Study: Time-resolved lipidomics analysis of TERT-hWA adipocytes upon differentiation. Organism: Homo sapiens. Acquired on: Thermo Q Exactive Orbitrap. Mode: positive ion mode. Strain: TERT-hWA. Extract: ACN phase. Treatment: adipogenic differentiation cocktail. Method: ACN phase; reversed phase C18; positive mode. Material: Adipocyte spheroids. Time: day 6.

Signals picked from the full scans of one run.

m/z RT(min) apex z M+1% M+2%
780.807 0.32 1.4e4 - - -
267.232 0.32 1.1e4 - - -
271.170 0.37 1.3e4 - - -
370.807 0.37 1.1e4 - - -
331.223 0.42 1.1e4 - - -
251.000 0.46 1.1e4 - - -
303.232 0.50 1.2e4 - - -
324.237 0.50 1.1e4 - - -
313.162 0.55 1.2e4 - - -
379.362 0.55 1.2e4 - - -
601.472 0.55 1.1e4 - - -
844.796 0.55 1.1e4 - - -
257.190 0.60 1.2e4 - - -
271.227 0.60 1.2e4 - - -
371.316 0.60 1.2e4 - - -
344.316 0.60 1.1e4 - - -
632.802 0.64 1.2e4 - - -
344.208 0.82 9.9e4 - - -
254.160 0.82 9.8e4 - - -
314.181 0.82 9.1e4 - - -
314.196 0.82 5.6e4 - - -
271.116 0.86 1.4e5 - - -
317.115 0.86 1.4e5 - - -
297.168 0.86 1.2e5 - - -
313.162 0.86 1.1e5 - - -
351.178 0.86 1.0e5 - - -
325.162 0.86 9.9e4 - - -
311.147 0.86 9.7e4 - - -
300.182 0.86 8.7e4 - - -
363.216 0.86 8.6e4 - - -
258.111 0.86 8.3e4 - - -
286.958 0.91 1.4e5 - - -
264.181 0.91 1.3e5 - - -
294.155 0.91 1.2e5 - - -
327.178 0.91 1.2e5 - - -
365.301 0.91 1.2e5 - - -
337.199 0.91 1.2e5 - - -
296.243 0.91 1.0e5 - - -
284.961 0.91 9.9e4 - - -
311.256 0.91 7.6e4 - - -
296.223 0.91 6.9e4 - - -
323.182 0.91 6.3e4 - - -
375.215 0.91 6.0e4 - - -
261.146 0.91 5.5e4 - - -
281.173 0.95 1.5e5 - - -
251.163 0.95 1.4e5 - - -
351.215 0.95 9.6e4 - - -
263.162 0.95 9.1e4 - - -
352.104 0.95 8.9e4 - - -
307.188 0.95 8.4e4 - - -
319.188 0.95 6.8e4 - - -
305.172 0.95 5.5e4 - - -
349.199 0.95 5.3e4 - - -
255.059 1.00 1.2e5 - - -
298.238 1.00 1.0e5 - - -
270.206 1.00 8.3e4 - - -
275.162 1.00 7.5e4 - - -
265.179 1.00 5.5e4 - - -
345.204 1.00 5.5e4 - - -
320.189 1.00 4.5e4 - - -
348.990 1.04 1.5e5 - - -
340.212 1.04 1.5e5 - - -
277.142 1.04 1.3e5 - - -
253.180 1.04 1.2e5 - - -
258.207 1.04 9.4e4 - - -
309.205 1.04 9.4e4 - - -
272.222 1.04 8.5e4 - - -
286.238 1.04 8.3e4 - - -
377.209 1.04 7.2e4 - - -
321.205 1.04 7.1e4 - - -
328.212 1.04 6.0e4 - - -
281.211 1.04 5.7e4 - - -
289.178 1.04 5.3e4 - - -
402.322 1.04 5.0e4 - - -
374.291 1.04 3.6e4 - - -
294.228 1.09 1.5e5 - - -
301.165 1.09 1.5e5 - - -
255.196 1.09 7.8e4 - - -
335.220 1.09 6.4e4 - - -
302.233 1.09 5.6e4 - - -
319.226 1.09 4.9e4 - - -
284.222 1.09 4.7e4 - - -
382.296 1.09 4.1e4 - - -
344.243 1.09 3.8e4 - - -
294.264 1.13 1.2e5 - - -
283.190 1.13 5.7e4 - - -
354.264 1.13 5.5e4 - - -
285.205 1.13 3.8e4 - - -
456.711 1.18 7.5e4 - - -
322.223 1.18 7.0e4 - - -
316.248 1.18 6.8e4 - - -
398.752 1.18 6.7e4 - - -
303.195 1.18 5.8e4 - - -
454.714 1.18 5.3e4 - - -
406.784 1.18 5.1e4 - - -
514.670 1.18 5.0e4 - - -
396.755 1.18 4.9e4 - - -
400.749 1.18 4.1e4 - - -
275.201 1.18 2.8e4 - - -
356.280 1.22 1.5e5 - - -
314.233 1.22 1.1e5 - - -
282.835 1.22 1.1e5 - - -
342.264 1.22 1.1e5 - - -
338.797 1.22 9.0e4 - - -
342.228 1.22 8.8e4 - - -
269.174 1.22 7.9e4 - - -
322.259 1.22 7.6e4 - - -
340.249 1.22 7.0e4 - - -
329.209 1.22 6.7e4 - - -
408.781 1.22 5.2e4 - - -
295.227 1.22 5.1e4 - - -
458.709 1.22 5.0e4 - - -
307.226 1.22 4.9e4 - - -
330.219 1.22 4.8e4 - - -
297.205 1.22 4.6e4 - - -
254.212 1.22 3.9e4 - - -
366.301 1.22 3.4e4 - - -
308.222 1.22 3.2e4 - - -
280.838 1.27 1.5e5 - - -
474.262 1.27 1.5e5 - - -
508.267 1.27 1.4e5 - - -
445.246 1.27 1.4e5 - - -
340.793 1.27 9.6e4 - - -
294.241 1.27 8.0e4 - - -
270.243 1.27 7.6e4 - - -
257.211 1.27 7.1e4 - - -
334.295 1.27 6.9e4 - - -
332.243 1.27 5.8e4 - - -
350.822 1.27 5.2e4 - - -
305.211 1.27 5.1e4 - - -
283.226 1.27 4.8e4 - - -
292.226 1.27 4.7e4 - - -
346.259 1.27 4.2e4 - - -
440.264 1.27 3.9e4 - - -
271.227 1.27 3.7e4 - - -
370.295 1.27 3.6e4 - - -
360.275 1.27 3.1e4 - - -
263.201 1.27 2.7e4 - - -
317.210 1.27 2.5e4 - - -
365.278 1.31 1.3e5 - - -
285.185 1.31 1.2e5 - - -
251.128 1.31 9.6e4 - - -
257.100 1.31 8.2e4 - - -
328.248 1.31 7.3e4 - - -
344.280 1.31 5.6e4 - - -
254.248 1.31 5.5e4 - - -
536.166 1.31 4.4e4 - - -
526.774 1.31 4.0e4 - - -
358.260 1.31 2.9e4 - - -
325.200 1.36 1.0e5 - - -
370.259 1.36 9.5e4 - - -
323.221 1.36 7.6e4 - - -
276.119 1.36 7.5e4 - - -
350.269 1.36 7.1e4 - - -
358.295 1.36 4.3e4 - - -
345.240 1.36 3.2e4 - - -
284.207 1.36 3.0e4 - - -
352.285 1.40 9.8e4 - - -
521.328 1.40 9.5e4 2 72 -
337.236 1.40 9.1e4 - - -
376.306 1.40 7.4e4 - - -
356.243 1.40 7.1e4 - - -
348.825 1.40 6.5e4 - - -
368.280 1.40 6.4e4 - - -
280.248 1.40 6.1e4 - - -
499.315 1.45 6.4e4 - - -
332.259 1.45 5.2e4 - - -
477.301 1.45 3.6e4 - - -
346.296 1.45 3.6e4 - - -
280.227 1.45 3.4e4 - - -
422.770 1.45 3.0e4 - - -
336.253 1.45 2.8e4 - - -
287.201 1.49 7.6e4 - - -
293.210 1.49 7.3e4 - - -
316.285 1.49 6.0e4 - - -
364.811 1.49 6.0e4 - - -
266.212 1.49 4.9e4 - - -
364.285 1.49 4.9e4 - - -
284.838 1.49 2.4e4 - - -
474.773 1.49 1.8e4 - - -
365.136 1.54 1.4e5 - - -
277.180 1.54 1.3e5 - - -
384.275 1.54 1.2e5 - - -
339.217 1.54 1.2e5 - - -
291.195 1.54 5.7e4 - - -
271.115 1.54 4.4e4 - - -
468.260 1.54 2.5e4 - - -
309.242 1.54 2.4e4 - - -
307.188 1.58 1.5e5 - - -
382.259 1.58 1.0e5 - - -
330.264 1.58 6.6e4 - - -
327.157 1.58 5.1e4 - - -
271.191 1.58 4.8e4 - - -
280.891 1.58 2.1e4 - - -
265.217 1.63 7.0e4 - - -
378.322 1.63 5.5e4 - - -
400.306 1.63 3.1e4 - - -
336.239 1.63 1.8e4 - - -
369.348 1.67 1.3e5 - - -
372.275 1.67 1.0e5 - - -
251.201 1.67 8.3e4 - - -
415.106 1.67 6.7e4 - - -
425.135 1.67 6.4e4 - - -
477.097 1.67 5.0e4 - - -
368.316 1.67 4.9e4 - - -
261.222 1.67 4.5e4 - - -
380.223 1.67 3.3e4 - - -
396.311 1.67 3.0e4 - - -
398.174 1.67 2.7e4 - - -
420.260 1.67 1.8e4 - - -
364.850 1.67 1.6e4 - - -
288.254 1.72 9.5e4 - - -
343.259 1.72 8.9e4 - - -
412.306 1.72 5.9e4 - - -
310.236 1.72 5.0e4 - - -
551.396 1.72 4.3e4 - - -
289.179 1.72 3.4e4 - - -
499.079 1.72 3.4e4 - - -
290.233 1.72 2.9e4 - - -
314.305 1.76 6.0e4 - - -
256.300 1.76 3.3e4 - - -
342.373 1.76 2.1e4 - - -
507.370 1.81 1.2e5 - - -
262.180 1.81 7.6e4 - - -
572.438 1.81 7.3e4 - - -
362.853 1.81 4.8e4 - - -
334.274 1.81 3.5e4 - - -
285.131 1.81 2.3e4 - - -
368.293 1.85 1.4e5 - - -
488.326 1.85 1.2e5 - - -
636.400 1.85 1.1e5 - - -
324.253 1.85 9.3e4 - - -
528.411 1.85 9.1e4 - - -
289.216 1.85 6.2e4 - - -
338.232 1.85 4.2e4 - - -
542.326 1.85 4.2e4 - - -
498.827 1.85 3.8e4 - - -
482.856 1.85 3.7e4 - - -
322.273 1.85 2.5e4 - - -
291.232 1.85 2.3e4 - - -
334.295 1.85 2.2e4 - - -
276.181 1.85 1.9e4 - - -
302.269 1.85 1.7e4 - - -
262.888 1.90 1.1e5 - - -
484.385 1.90 9.8e4 - - -
352.248 1.90 9.0e4 - - -
342.168 1.90 8.7e4 - - -
278.894 1.90 8.1e4 - - -
265.144 1.90 6.4e4 - - -
310.202 1.90 6.4e4 - - -
366.264 1.90 5.7e4 - - -
702.501 1.90 5.0e4 - - -
414.868 1.90 4.7e4 - - -
436.798 1.90 3.0e4 - - -
393.309 1.94 1.4e5 - - -
440.359 1.94 1.0e5 - - -
318.243 1.94 9.1e4 - - -
374.327 1.94 8.7e4 - - -
281.173 1.94 8.2e4 - - -
318.301 1.94 7.5e4 - - -
276.217 1.94 4.4e4 - - -
486.798 1.94 2.3e4 - - -
273.221 1.94 2.3e4 - - -
392.266 1.94 2.3e4 - - -
537.167 1.94 2.1e4 - - -
323.190 1.94 2.0e4 - - -
320.259 1.98 9.8e4 - - -
658.475 1.98 7.8e4 - - -
318.166 1.98 2.7e4 - - -
285.243 1.98 1.8e4 - - -
614.448 2.03 1.2e5 - - -
396.333 2.03 1.1e5 - - -
428.338 2.03 6.0e4 - - -
372.311 2.03 4.8e4 - - -
420.825 2.03 2.2e4 - - -
283.890 2.03 2.1e4 - - -
352.306 2.08 1.4e5 - - -
275.237 2.08 1.2e5 - - -
398.291 2.08 1.2e5 - - -
356.280 2.08 1.2e5 - - -
384.311 2.08 7.4e4 - - -
335.279 2.08 3.0e4 - - -
290.135 2.08 2.3e4 - - -
386.327 2.08 2.0e4 - - -
629.370 2.08 1.8e4 - - -
371.163 2.12 1.1e5 - - -
468.309 2.12 1.1e5 - - -
766.532 2.12 7.0e4 - - -
439.151 2.12 5.5e4 - - -
429.122 2.12 4.1e4 - - -
340.285 2.12 3.9e4 - - -
491.113 2.12 3.7e4 - - -
299.201 2.12 3.0e4 - - -
394.259 2.12 2.8e4 - - -
513.095 2.12 2.7e4 - - -
366.322 2.12 2.0e4 - - -
305.269 2.16 1.5e5 - - -
722.506 2.16 1.4e5 - - -
507.139 2.16 3.3e4 - - -
580.417 2.16 2.9e4 - - -
338.269 2.16 2.0e4 - - -
390.285 2.21 1.4e5 - - -
401.233 2.21 1.3e5 - - -
418.259 2.21 1.0e5 - - -
367.210 2.21 9.1e4 - - -
362.254 2.21 8.0e4 - - -
362.866 2.21 4.6e4 - - -
514.377 2.21 4.6e4 - - -
298.274 2.21 3.5e4 - - -
558.403 2.21 2.6e4 - - -
481.357 2.21 2.4e4 - - -
294.192 2.21 2.1e4 - - -
602.429 2.21 2.1e4 - - -
374.269 2.25 1.4e5 - - -
329.211 2.25 1.4e5 - - -
288.922 2.25 1.3e5 - - -
466.375 2.25 6.3e4 - - -
253.216 2.25 6.0e4 - - -
492.364 2.25 4.8e4 - - -
340.249 2.25 4.1e4 - - -
391.108 2.25 3.6e4 - - -
323.221 2.25 3.3e4 - - -
293.173 2.25 2.8e4 - - -
430.854 2.25 2.4e4 - - -
457.278 2.25 2.3e4 - - -
257.190 2.25 2.1e4 - - -
264.254 2.30 1.5e5 - - -
258.279 2.30 1.5e5 - - -
422.348 2.30 1.5e5 - - -
306.852 2.30 1.2e5 - - -
269.210 2.30 9.7e4 - - -
261.243 2.30 9.6e4 - - -
278.269 2.30 6.0e4 - - -
526.294 2.30 3.4e4 - - -
307.304 2.30 2.5e4 - - -
370.332 2.30 2.0e4 - - -
276.233 2.30 2.0e4 - - -
507.370 2.34 1.3e5 - - -
376.285 2.34 1.1e5 - - -
808.542 2.34 9.8e4 - - -
480.354 2.34 7.7e4 - - -
452.278 2.34 6.2e4 - - -
470.351 2.34 5.1e4 - - -
313.215 2.34 5.1e4 - - -
542.427 2.34 4.7e4 - - -
536.391 2.34 3.0e4 - - -
360.208 2.34 2.2e4 - - -
376.234 2.34 2.1e4 - - -
396.312 2.34 1.8e4 - - -
378.322 2.39 1.5e5 - - -
284.870 2.39 1.3e5 - - -
350.291 2.39 7.7e4 - - -
294.866 2.39 6.5e4 - - -
378.839 2.39 4.5e4 - - -
294.879 2.39 3.9e4 - - -
258.243 2.39 3.7e4 - - -
418.810 2.39 3.4e4 - - -
514.878 2.39 3.1e4 - - -
382.838 2.39 2.6e4 - - -
368.810 2.39 2.5e4 - - -
764.516 2.43 1.2e5 - - -
318.264 2.43 5.8e4 - - -
394.296 2.43 3.8e4 - - -
334.295 2.43 3.6e4 - - -
448.339 2.43 3.5e4 - - -
388.343 2.43 3.5e4 - - -
366.264 2.43 2.5e4 - - -
283.176 2.43 2.0e4 - - -
269.175 2.43 1.9e4 - - -
720.490 2.48 8.8e4 - - -
530.406 2.48 7.6e4 - - -
429.319 2.48 7.3e4 - - -
454.375 2.48 3.9e4 - - -
584.438 2.52 6.3e4 - - -
412.306 2.52 4.0e4 - - -
330.228 2.52 2.3e4 - - -
306.191 2.52 2.0e4 - - -
470.853 2.52 1.9e4 - - -
398.233 2.57 1.5e5 - - -
820.600 2.57 1.4e5 - - -
520.341 2.57 8.4e4 1 31 -
376.343 2.57 8.2e4 - - -
342.301 2.57 6.9e4 - - -
356.389 2.57 6.3e4 - - -
676.464 2.57 6.2e4 - - -
309.204 2.57 4.8e4 - - -
410.348 2.57 4.7e4 - - -
336.291 2.57 4.3e4 - - -
336.238 2.57 2.5e4 - - -
300.822 2.57 2.3e4 - - -
348.275 2.57 2.1e4 - - -
293.248 2.57 2.0e4 - - -
295.152 2.57 1.9e4 - - -
273.861 2.57 1.7e4 - - -
540.412 2.61 8.9e4 - - -
341.267 2.61 7.0e4 - - -
397.294 2.61 6.4e4 - - -
368.280 2.61 6.1e4 - - -
340.249 2.61 5.0e4 - - -
273.223 2.61 3.3e4 - - -
